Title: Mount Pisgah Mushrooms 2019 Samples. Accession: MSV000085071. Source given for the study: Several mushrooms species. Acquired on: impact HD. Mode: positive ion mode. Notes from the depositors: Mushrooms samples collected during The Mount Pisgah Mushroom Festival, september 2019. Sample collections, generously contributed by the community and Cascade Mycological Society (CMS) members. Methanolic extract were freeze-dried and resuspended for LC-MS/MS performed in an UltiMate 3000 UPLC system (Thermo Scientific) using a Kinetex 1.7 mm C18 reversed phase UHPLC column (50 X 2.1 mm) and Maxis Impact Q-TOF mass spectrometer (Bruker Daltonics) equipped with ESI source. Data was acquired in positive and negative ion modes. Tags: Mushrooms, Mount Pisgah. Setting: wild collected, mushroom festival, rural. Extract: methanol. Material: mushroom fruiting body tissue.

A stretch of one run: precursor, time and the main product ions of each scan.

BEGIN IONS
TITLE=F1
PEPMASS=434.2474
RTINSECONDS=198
87.0151 11
159.0656 12
188.0515 11
330.1970 83
331.2003 24
348.2080 205
349.2107 57
350.2188 11
432.2646 12
434.2482 999
END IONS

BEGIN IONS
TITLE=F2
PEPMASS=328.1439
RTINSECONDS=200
156.0590 193
184.0564 124
185.0641 218
236.1278 276
254.1396 403
264.1246 999
265.1281 167
282.1362 554
292.1208 259
310.1327 92
END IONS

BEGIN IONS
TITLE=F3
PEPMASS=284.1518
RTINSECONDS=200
168.0598 190
169.0677 473
170.0727 79
182.0767 130
238.1436 491
239.1467 70
248.1288 51
266.1404 999
267.1437 168
284.1515 381
END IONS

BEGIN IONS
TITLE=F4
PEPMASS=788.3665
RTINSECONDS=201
86.0671 559
129.0776 457
185.1450 402
502.2607 345
506.2568 626
526.2040 999
527.2089 496
684.8748 505
685.3807 440
788.3676 828
END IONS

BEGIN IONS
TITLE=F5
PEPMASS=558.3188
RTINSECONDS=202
118.0608 114
143.0043 358
169.0462 124
201.0751 486
202.0823 179
310.1337 118
496.3177 446
497.3211 166
514.3280 999
515.3312 267
END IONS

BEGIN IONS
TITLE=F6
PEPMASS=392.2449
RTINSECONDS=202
86.0671 647
120.0564 886
144.0201 352
180.0816 726
184.0547 498
185.1445 325
196.1149 408
256.1218 330
274.1318 999
390.2197 336
END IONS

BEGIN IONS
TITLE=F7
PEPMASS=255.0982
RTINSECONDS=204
81.0034 53
110.0336 683
138.0312 221
144.0228 91
168.0615 93
170.0751 111
185.0881 999
186.0918 116
209.0888 54
213.0849 431
END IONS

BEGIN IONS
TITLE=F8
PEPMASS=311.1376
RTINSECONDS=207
127.0142 147
139.0153 999
165.0336 118
165.0700 375
191.0516 116
207.0838 377
209.0634 123
221.1002 146
249.0963 130
275.1146 98
END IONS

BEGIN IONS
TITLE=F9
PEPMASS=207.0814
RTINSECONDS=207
89.0117 21
90.0130 35
91.0244 21
105.0441 19
116.0236 99
117.0262 229
124.9980 23
144.0217 355
145.0249 999
146.0283 70
END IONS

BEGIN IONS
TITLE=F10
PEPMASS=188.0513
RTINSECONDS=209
117.0316 155
128.0246 147
129.0323 142
130.0408 269
144.0215 999
145.0291 672
146.0345 87
156.0224 117
160.0541 512
188.0517 68
END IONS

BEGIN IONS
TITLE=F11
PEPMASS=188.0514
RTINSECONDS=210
117.0314 153
128.0248 143
129.0322 163
130.0407 271
144.0216 999
145.0292 618
146.0351 93
156.0223 114
160.0545 468
163.0657 74
END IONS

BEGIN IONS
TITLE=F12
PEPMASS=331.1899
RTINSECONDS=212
95.0575 215
119.0238 153
130.0403 164
136.0387 207
144.0589 999
145.0789 217
146.0368 272
171.0970 164
188.0527 196
211.0931 240
END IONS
